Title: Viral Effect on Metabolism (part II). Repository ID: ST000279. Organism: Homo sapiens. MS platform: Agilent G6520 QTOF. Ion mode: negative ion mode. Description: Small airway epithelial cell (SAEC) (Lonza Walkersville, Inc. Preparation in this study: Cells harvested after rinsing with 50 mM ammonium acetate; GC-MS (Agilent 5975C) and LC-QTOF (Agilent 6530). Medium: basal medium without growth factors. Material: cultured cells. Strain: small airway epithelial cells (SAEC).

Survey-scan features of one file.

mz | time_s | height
234.996 | 361 | 8.7e2
297.149 | 362 | 7.8e2
110.976 | 363 | 1.4e3
112.985 | 363 | 9.6e2
307.013 | 364 | 1.3e3
271.010 | 364 | 1.2e3
339.201 | 364 | 1.1e3
248.052 | 365 | 1.3e3
194.985 | 366 | 1.4e3
341.024 | 366 | 9.5e2
444.974 | 367 | 1.3e3
416.266 | 367 | 9.6e2
205.159 | 367 | 8.7e2
352.856 | 367 | 8.3e2
276.048 | 368 | 9.9e2
263.100 | 368 | 9.1e2
388.814 | 369 | 1.0e3
144.110 | 370 | 8.3e2
318.147 | 370 | 8.1e2
315.250 | 370 | 8.0e2
210.924 | 372 | 1.4e3
345.092 | 373 | 1.3e3
249.972 | 373 | 8.4e2
461.293 | 373 | 7.7e2
341.031 | 374 | 1.2e3
186.974 | 374 | 1.1e3
336.898 | 375 | 7.9e2
244.985 | 376 | 9.4e2
194.906 | 377 | 1.6e3
156.954 | 377 | 9.7e2
248.048 | 378 | 1.5e3
594.962 | 378 | 1.5e3
257.047 | 378 | 1.2e3
432.264 | 378 | 9.7e2
354.853 | 379 | 9.5e2
1015.984 | 380 | 1.7e3
262.073 | 380 | 1.2e3
293.178 | 381 | 9.7e2
212.073 | 381 | 8.7e2
176.927 | 381 | 8.5e2
287.101 | 381 | 8.0e2
116.072 | 382 | 1.0e3
312.986 | 383 | 8.5e2
289.119 | 383 | 7.7e2
137.025 | 386 | 1.1e3
944.939 | 386 | 9.3e2
334.144 | 386 | 8.7e2
352.854 | 386 | 7.6e2
366.050 | 387 | 8.8e2
301.072 | 388 | 1.1e3
234.051 | 388 | 1.0e3
372.105 | 388 | 8.9e2
285.265 | 388 | 8.8e2
205.162 | 388 | 8.6e2
271.009 | 389 | 1.0e3
339.198 | 391 | 1.0e3
116.998 | 391 | 1.0e3
447.270 | 391 | 1.0e3
366.054 | 391 | 8.8e2
275.166 | 391 | 8.4e2
257.240 | 392 | 1.0e3
289.072 | 392 | 9.2e2
286.043 | 392 | 8.2e2
352.037 | 393 | 1.4e3
448.262 | 394 | 9.7e2
119.136 | 395 | 1.3e3
419.238 | 395 | 1.0e3
327.009 | 395 | 9.6e2
254.141 | 396 | 9.5e2
287.100 | 396 | 9.2e2
174.060 | 397 | 1.1e3
144.990 | 397 | 7.9e2
205.053 | 398 | 1.6e3
291.101 | 398 | 1.2e3
894.944 | 399 | 1.7e3
365.107 | 399 | 8.4e2
605.996 | 400 | 1.3e3
297.152 | 400 | 7.8e2
305.028 | 400 | 7.6e2
183.007 | 401 | 1.4e3
351.093 | 401 | 1.1e3
156.950 | 401 | 1.1e3
341.028 | 401 | 1.0e3
244.986 | 402 | 1.0e3
262.074 | 403 | 1.0e3
279.231 | 403 | 7.9e2
334.140 | 404 | 8.1e2
159.006 | 405 | 8.2e2
286.911 | 406 | 9.3e2
307.011 | 407 | 1.1e3
416.269 | 408 | 8.0e2
297.029 | 409 | 8.3e2
210.922 | 410 | 1.2e3
165.023 | 410 | 9.6e2
327.016 | 410 | 9.6e2
318.150 | 410 | 9.3e2
334.145 | 410 | 9.0e2
344.984 | 411 | 1.6e3
257.045 | 411 | 1.2e3
194.987 | 412 | 1.2e3
114.926 | 412 | 8.9e2
235.043 | 412 | 7.6e2
125.009 | 413 | 1.1e3
205.159 | 413 | 7.6e2
257.050 | 414 | 9.2e2
117.001 | 415 | 8.8e2
383.116 | 415 | 7.6e2
530.967 | 416 | 1.0e3
265.028 | 417 | 1.2e3
580.961 | 417 | 9.0e2
258.920 | 418 | 1.0e3
341.026 | 418 | 9.9e2
265.025 | 419 | 1.1e3
269.043 | 420 | 1.4e3
271.010 | 420 | 1.1e3
262.072 | 420 | 1.0e3
127.002 | 421 | 8.3e2
208.934 | 422 | 1.5e3
235.001 | 422 | 7.9e2
194.905 | 423 | 1.7e3
248.050 | 423 | 1.4e3
1177.239 | 423 | 1.0e3
287.099 | 423 | 1.0e3
289.074 | 423 | 8.7e2
194.984 | 424 | 1.1e3
165.024 | 424 | 7.9e2
352.858 | 425 | 9.0e2
352.853 | 426 | 8.0e2
188.938 | 427 | 1.1e3
174.957 | 427 | 9.7e2
119.977 | 427 | 8.7e2
345.088 | 428 | 1.2e3
325.184 | 428 | 1.1e3
341.028 | 428 | 9.6e2
257.237 | 428 | 8.4e2
311.169 | 429 | 1.4e3
386.819 | 429 | 8.6e2
264.155 | 429 | 8.4e2
213.185 | 429 | 7.8e2
137.027 | 431 | 7.5e2
594.962 | 432 | 1.7e3
269.247 | 433 | 1.4e3
969.000 | 434 | 1.0e3
211.064 | 435 | 1.7e3
275.106 | 435 | 1.7e3
258.922 | 435 | 9.9e2
388.818 | 435 | 9.5e2
352.854 | 435 | 8.0e2
444.971 | 437 | 1.7e3
307.018 | 437 | 1.1e3
138.020 | 437 | 9.8e2
447.274 | 437 | 8.5e2
116.998 | 439 | 1.1e3
287.100 | 439 | 8.8e2
524.971 | 440 | 8.1e2
156.951 | 441 | 9.4e2
235.002 | 441 | 7.9e2
327.012 | 442 | 1.1e3
194.056 | 442 | 1.0e3
257.048 | 442 | 1.0e3
244.986 | 442 | 1.0e3
419.235 | 442 | 7.9e2
234.048 | 443 | 1.4e3
132.996 | 443 | 1.0e3
339.198 | 443 | 7.7e2
307.011 | 446 | 1.0e3
195.039 | 446 | 9.1e2
984.994 | 446 | 8.5e2
447.270 | 447 | 7.9e2
233.002 | 448 | 1.7e3
341.026 | 448 | 9.9e2
176.927 | 448 | 9.1e2
305.025 | 448 | 7.6e2
365.109 | 449 | 9.3e2
257.044 | 450 | 1.2e3
286.912 | 450 | 9.2e2
192.903 | 450 | 8.1e2
347.009 | 451 | 1.3e3
257.048 | 451 | 8.8e2
691.974 | 451 | 8.2e2
250.028 | 451 | 7.6e2
499.968 | 452 | 8.4e2
432.261 | 453 | 8.0e2
271.007 | 454 | 1.1e3
134.974 | 454 | 9.8e2
997.013 | 454 | 8.9e2
250.146 | 454 | 7.6e2
327.017 | 455 | 1.1e3
271.011 | 455 | 1.0e3
248.049 | 456 | 1.6e3
388.814 | 456 | 1.0e3
807.990 | 456 | 7.7e2
339.199 | 457 | 9.9e2
212.074 | 457 | 8.6e2
119.135 | 458 | 1.3e3
156.953 | 458 | 7.6e2
210.922 | 459 | 1.1e3
291.094 | 460 | 1.0e3
347.015 | 460 | 1.0e3
217.004 | 460 | 7.9e2
